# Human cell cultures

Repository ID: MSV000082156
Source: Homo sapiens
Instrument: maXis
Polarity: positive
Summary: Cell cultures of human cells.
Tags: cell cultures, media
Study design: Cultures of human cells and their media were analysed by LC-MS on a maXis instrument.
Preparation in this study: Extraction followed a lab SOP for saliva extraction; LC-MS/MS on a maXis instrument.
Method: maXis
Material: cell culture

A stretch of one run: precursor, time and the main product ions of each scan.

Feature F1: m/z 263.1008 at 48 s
106.086	48
129.055	56
144.048	32
161.026	43
191.052	100
199.105	55
202.104	24
232.069	33
254.984	42

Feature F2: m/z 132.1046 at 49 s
86.097	49
87.041	14
132.103	100

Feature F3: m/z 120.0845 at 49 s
119.037	10
119.088	19
120.037	10
120.081	100

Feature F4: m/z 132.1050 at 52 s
86.099	20
87.047	9
114.962	6
132.103	100

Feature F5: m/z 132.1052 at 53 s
86.099	36
113.961	20
132.101	100

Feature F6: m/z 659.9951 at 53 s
130.066	15
249.059	100
265.036	16
389.109	7
478.118	12
533.109	17
543.056	17
545.115	23
558.022	8
583.055	4
627.000	18
641.094	7

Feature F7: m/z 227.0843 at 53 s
116.001	83
145.928	83
150.097	67
163.975	66
169.069	67
184.997	41
186.943	90
190.169	100
200.982	55

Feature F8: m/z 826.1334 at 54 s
188.064	12
189.074	3
205.092	22
227.079	3
228.917	3
267.957	4
329.843	3
349.955	3
412.006	3
475.957	3
477.990	7
484.896	3
540.011	9
558.013	5
622.032	100
623.028	11
644.040	4
673.197	3

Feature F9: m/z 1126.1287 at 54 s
188.071	49
189.071	8
205.096	100
206.106	8
249.057	5
319.942	3
340.942	2
545.919	2
715.099	3
845.603	2
921.915	3
921.994	25
923.017	7
924.025	4
926.062	3
943.918	2
943.987	3
949.067	2

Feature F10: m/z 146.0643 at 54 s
84.044	4
101.050	17
118.066	100
119.061	19
122.025	19
128.949	16
130.057	23
143.039	24

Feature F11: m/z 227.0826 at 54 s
123.081	57
162.994	73
163.113	100
182.995	84
184.980	30

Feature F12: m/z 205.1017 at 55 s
118.067	3
144.082	3
146.061	20
159.092	4
170.059	2
188.072	100
189.076	12
205.099	25

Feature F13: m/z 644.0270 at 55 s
147.062	56
227.066	66
249.066	100
283.039	67
310.026	56
327.952	62
367.097	77
384.944	83
409.188	65
413.100	60
444.875	53
445.023	59
447.138	53
464.120	63
489.084	53
497.960	64
558.005	57
621.147	57

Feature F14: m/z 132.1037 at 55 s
86.098	45
117.048	17
132.101	100

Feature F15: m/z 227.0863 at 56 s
83.105	15
96.008	75
164.008	100
186.914	72
210.045	68

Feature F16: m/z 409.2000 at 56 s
146.074	3
166.095	3
188.071	72
189.077	4
192.978	2
204.084	2
205.098	100
206.102	14
213.084	3
221.878	2
227.076	3
262.042	3
359.252	3

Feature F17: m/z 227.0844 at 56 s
114.960	18
182.997	90
212.256	81
215.140	100

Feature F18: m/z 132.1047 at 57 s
86.098	71
113.966	24
132.105	100

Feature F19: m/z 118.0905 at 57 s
83.972	14
91.042	16
115.052	6
118.089	100

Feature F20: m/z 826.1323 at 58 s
170.060	3
183.980	3
188.072	17
203.059	3
205.099	36
206.079	3
206.101	6
227.082	3
329.948	3
393.976	7
455.992	3
475.998	6
478.976	4
540.000	8
558.011	5
622.035	100
623.029	21
662.621	4

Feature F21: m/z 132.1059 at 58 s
86.097	100
113.960	19
117.055	31

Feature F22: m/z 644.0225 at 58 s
227.082	100
304.921	64
341.936	57
440.039	80
449.121	61
486.981	61
602.050	41

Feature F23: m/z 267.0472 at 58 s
111.986	27
113.967	23
116.932	21
129.959	21
130.984	29
131.975	83
139.110	20
140.997	24
157.994	25
159.015	21
160.012	21
162.996	25
172.992	23
200.038	32
225.065	20
226.884	19
243.960	19
244.023	100

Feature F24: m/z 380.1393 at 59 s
110.063	14
127.047	18
133.021	15
140.071	14
143.032	15
144.049	22
169.044	15
176.093	100
179.098	19
184.043	16
186.087	39
232.034	16
242.988	18
249.067	28
263.143	23
274.113	21
339.789	23
343.146	82

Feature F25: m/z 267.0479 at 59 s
98.968	29
112.982	19
113.964	29
114.985	19
129.959	18
130.966	21
131.974	36
163.004	17
174.971	17
182.017	16
198.962	19
225.960	16
227.011	18
243.035	19
244.029	100
245.026	40
245.913	19
262.035	15

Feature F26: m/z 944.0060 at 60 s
205.091	15
228.076	15
363.963	14
384.982	11
395.183	17
433.043	13
493.869	17
521.108	12
614.298	11
627.018	12
635.657	15
664.100	13
700.697	13
701.220	14
756.069	23
812.895	17
882.029	13
943.993	100

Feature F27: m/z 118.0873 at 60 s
99.949	100
118.091	82

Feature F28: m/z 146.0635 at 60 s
95.054	54
118.047	65
118.073	72
128.047	56
128.951	100
128.988	57
130.077	33
130.101	86
131.021	65

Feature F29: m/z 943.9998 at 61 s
227.077	27
243.049	10
249.084	21
312.049	13
316.969	9
487.099	9
533.890	10
622.041	11
675.224	17
701.247	11
724.145	9
742.085	14
743.019	13
760.994	18
783.098	9
838.688	12
867.976	10
943.999	100

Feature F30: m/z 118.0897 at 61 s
111.910	38
115.048	30
118.088	100

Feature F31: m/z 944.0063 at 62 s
205.095	29
227.076	32
239.059	20
239.115	11
249.075	13
431.168	13
491.071	11
495.903	10
538.025	10
576.724	9
643.014	11
708.010	12
746.234	10
789.621	9
810.893	9
812.481	15
868.731	11
943.993	100

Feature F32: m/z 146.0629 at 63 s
84.044	38
88.935	38
118.063	100
119.071	35
126.973	57
128.953	70
129.109	46
130.047	39
130.090	48

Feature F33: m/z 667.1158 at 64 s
188.065	11
205.104	14
227.061	12
227.925	11
248.922	9
294.006	10
309.951	8
339.276	10
463.106	13
470.091	13
477.982	11
478.006	10
540.004	16
577.063	11
622.022	100
623.012	13
623.090	14
624.047	13

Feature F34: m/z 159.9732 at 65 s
114.132	36
115.047	43
132.081	100
158.079	29

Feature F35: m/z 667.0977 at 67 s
188.056	14
205.109	13
206.103	12
215.037	13
235.076	22
331.996	16
334.072	16
372.986	12
373.960	19
411.920	12
455.967	13
464.113	13
465.120	12
475.952	13
516.981	24
622.004	100
622.990	19
624.033	17

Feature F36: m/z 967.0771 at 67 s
205.091	15
277.928	14
440.034	13
460.954	16
485.086	17
494.461	13
525.908	14
547.152	12
552.170	12
583.288	12
679.828	14
681.222	14
706.610	13
715.880	14
921.957	33
922.014	100
923.019	18
925.051	11

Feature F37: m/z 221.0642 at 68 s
158.978	18
169.065	5
185.085	37
186.091	100
187.098	14
189.781	4
203.061	19

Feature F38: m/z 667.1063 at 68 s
170.921	9
226.973	12
239.958	8
246.920	7
440.007	8
457.975	9
462.929	9
487.065	8
493.978	9
496.928	8
522.135	7
536.947	7
538.085	7
539.987	7
540.169	15
621.912	6
622.029	100
623.008	20

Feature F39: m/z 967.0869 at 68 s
188.073	23
205.098	41
227.074	42
228.089	12
238.951	14
339.962	12
411.977	16
453.961	15
545.625	20
570.149	13
677.976	18
698.157	15
710.222	19
800.131	13
909.203	19
922.016	100
923.018	53
925.034	20

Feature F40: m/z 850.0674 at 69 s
188.079	23
205.115	23
227.078	55
228.901	21
256.979	19
340.901	22
388.068	19
447.150	29
579.077	14
675.983	46
680.086	13
694.011	8
695.992	26
807.993	100
808.385	12
809.027	42
809.128	7
816.199	7

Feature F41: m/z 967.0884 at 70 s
199.973	10
205.068	16
237.022	16
249.059	13
276.959	12
360.414	16
432.947	10
469.091	10
469.761	12
624.012	11
658.603	11
666.191	17
677.982	12
700.174	12
711.181	10
917.341	13
922.003	100
922.987	14

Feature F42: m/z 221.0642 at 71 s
119.049	26
186.088	29
187.100	22
221.062	100

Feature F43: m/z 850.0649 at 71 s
202.916	8
206.105	7
227.078	35
228.080	13
249.068	9
337.948	8
344.999	9
443.042	10
445.966	9
456.031	11
508.064	7
583.961	8
646.569	11
655.954	8
675.975	11
808.001	100
809.003	11
826.011	8

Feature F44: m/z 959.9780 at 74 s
356.988	37
395.090	31
397.012	29
406.979	32
487.995	25
490.827	23
524.297	22
548.068	18
548.138	18
567.661	41
586.992	15
602.003	23
692.140	18
717.159	24
733.073	26
938.036	21
954.211	17
959.978	100

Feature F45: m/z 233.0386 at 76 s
111.043	56
113.962	58
128.955	66
144.961	55
146.045	62
155.058	69
161.049	48
186.017	38
188.072	100
188.099	21
188.203	12
189.075	75
207.060	67
217.106	51
223.046	62

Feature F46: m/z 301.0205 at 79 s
128.065	25
137.059	21
152.887	29
180.171	22
221.058	100
222.059	32
223.065	20
249.190	18
258.256	29
258.856	4
285.144	23
285.273	19

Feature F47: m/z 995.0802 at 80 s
164.924	13
229.920	19
295.937	11
299.911	13
451.939	11
545.975	11
560.300	16
565.977	20
608.953	19
677.910	15
677.980	10
743.960	12
789.979	15
868.866	11
883.657	13
922.003	100
923.040	21
947.605	10

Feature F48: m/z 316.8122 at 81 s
114.038	13
160.039	100
162.048	21
164.051	16
176.089	36
177.093	20
177.125	16
179.103	24
186.091	19
203.923	16
204.089	17
228.110	15
263.121	16
264.139	19
271.041	16
295.175	18
300.129	21
316.808	26

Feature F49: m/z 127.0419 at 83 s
90.946	8
108.990	4
127.039	100

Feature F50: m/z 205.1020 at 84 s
128.954	19
141.946	13
142.045	9
143.103	14
146.057	15
152.073	8
163.940	12
170.054	9
176.101	11
185.931	10
186.958	15
187.093	10
187.969	5
188.072	100
188.965	4
189.067	19

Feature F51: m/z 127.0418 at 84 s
99.004	10
109.102	11
127.039	100

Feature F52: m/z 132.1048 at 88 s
86.094	92
89.055	14
90.944	8
100.955	13
113.963	34
118.060	17
132.103	100

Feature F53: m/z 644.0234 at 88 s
260.089	57
370.967	33
446.936	55
448.104	73
464.942	100
500.466	47
548.197	69
558.104	57
580.989	51

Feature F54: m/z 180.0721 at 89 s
105.033	100
106.036	11
116.950	2
133.972	14
135.930	13
137.097	15
139.968	27
145.047	12
151.967	10
152.067	4
153.136	15
157.970	10
162.953	16

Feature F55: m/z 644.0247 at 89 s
89.102	64
243.131	87
362.991	100
466.071	58
515.931	61
541.057	75
601.014	61
641.210	58

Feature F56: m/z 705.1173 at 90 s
84.083	100
86.101	33
166.087	15
320.006	15
328.972	7
335.276	5
373.905	16
383.906	16
409.859	21
475.972	11
479.404	8
505.910	12
604.057	9
622.012	11
645.005	18
674.806	7

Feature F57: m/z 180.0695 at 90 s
95.050	11
105.035	100
128.978	11
157.973	10
180.066	43

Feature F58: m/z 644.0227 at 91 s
274.114	16
329.823	10
368.955	8
402.753	9
417.854	14
434.887	14
476.898	15
510.903	17
530.501	11
582.026	9
601.989	10
603.116	7
608.883	13
644.020	100

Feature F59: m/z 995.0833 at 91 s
203.048	12
237.074	20
271.152	17
519.921	13
549.896	10
550.711	14
560.944	17
677.961	34
763.674	13
789.985	11
790.993	10
869.589	10
875.415	17
921.825	12
922.003	100
922.153	11
923.012	22
924.015	17

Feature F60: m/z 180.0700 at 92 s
86.938	9
95.051	12
97.060	7
105.035	100
106.041	10
134.065	11
144.980	12
163.085	3

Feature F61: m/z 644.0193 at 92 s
177.103	14
254.180	9
387.007	10
389.932	12
392.791	7
434.018	7
442.928	5
463.931	11
479.011	7
494.677	5
511.318	12
578.884	13
580.620	4
580.771	8
605.127	7
634.068	10
641.106	6
644.011	100

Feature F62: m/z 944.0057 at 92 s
209.080	13
400.912	9
435.849	3
459.002	6
632.054	11
736.891	9
757.836	5
768.692	6
902.016	13
922.948	6
943.992	100

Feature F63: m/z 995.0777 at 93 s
175.030	15
270.928	17
321.932	42
339.930	16
341.937	13
368.771	18
411.976	13
580.790	14
677.978	18
717.250	19
726.747	16
754.317	14
789.050	15
864.697	14
921.886	16
922.013	100
922.105	22
923.042	38

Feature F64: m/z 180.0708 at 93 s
105.032	100
106.036	11
111.968	7
139.954	12
152.077	9
155.052	13
157.951	6
160.950	7

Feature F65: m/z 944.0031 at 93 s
104.945	2
255.134	11
296.062	12
322.024	11
395.850	8
535.841	4
641.744	12
662.767	11
712.887	6
725.727	13
868.510	5
898.004	9
933.540	6
943.990	100

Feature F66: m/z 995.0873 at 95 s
203.061	13
321.910	8
404.890	10
411.890	11
487.161	13
523.727	7
546.781	9
586.890	10
646.854	12
656.965	11
676.436	10
678.990	8
776.239	9
791.000	7
921.941	13
922.006	100
922.989	20
979.841	7

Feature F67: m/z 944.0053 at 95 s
211.139	88
240.917	57
443.809	56
467.930	65
469.987	100
482.059	84
530.979	94
573.842	74
651.901	85
668.940	46
706.048	75
734.878	68
817.086	85
861.542	71

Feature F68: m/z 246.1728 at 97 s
85.102	96
183.097	72
210.769	78
211.130	63
211.170	63
212.050	24
219.019	62
221.990	100
227.221	60

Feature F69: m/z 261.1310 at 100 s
128.076	55
146.075	100
193.068	49
233.033	81
243.115	57

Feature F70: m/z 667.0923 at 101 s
268.926	8
331.950	16
346.801	8
369.889	8
373.961	10
393.975	6
416.951	7
470.012	10
488.082	6
500.906	4
514.897	7
534.946	5
540.018	29
541.014	12
622.037	100
623.030	13
635.068	7
663.097	6

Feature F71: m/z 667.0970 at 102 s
175.036	14
212.918	9
225.929	11
260.097	10
267.941	8
270.882	13
291.957	14
398.956	11
415.965	9
435.990	9
496.903	8
504.085	8
540.025	9
551.336	8
584.099	12
622.021	100
623.043	14
624.007	12

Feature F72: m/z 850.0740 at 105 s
228.026	9
267.088	9
267.989	9
307.980	9
385.882	9
543.955	15
607.941	10
615.977	11
622.032	10
622.067	13
673.162	9
675.977	11
762.880	12
808.001	100
808.885	12
808.979	12
810.002	11
812.076	10

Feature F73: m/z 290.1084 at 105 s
121.102	47
123.046	92
130.090	66
142.948	45
185.047	70
244.101	100
245.102	40
245.234	38
249.142	83
253.144	67

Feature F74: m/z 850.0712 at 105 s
180.974	9
186.023	11
202.030	11
238.957	10
246.915	8
248.912	9
382.949	9
431.951	9
439.044	8
440.001	8
471.987	7
582.810	8
583.877	7
680.935	8
702.523	7
807.998	100
809.022	14
840.513	8
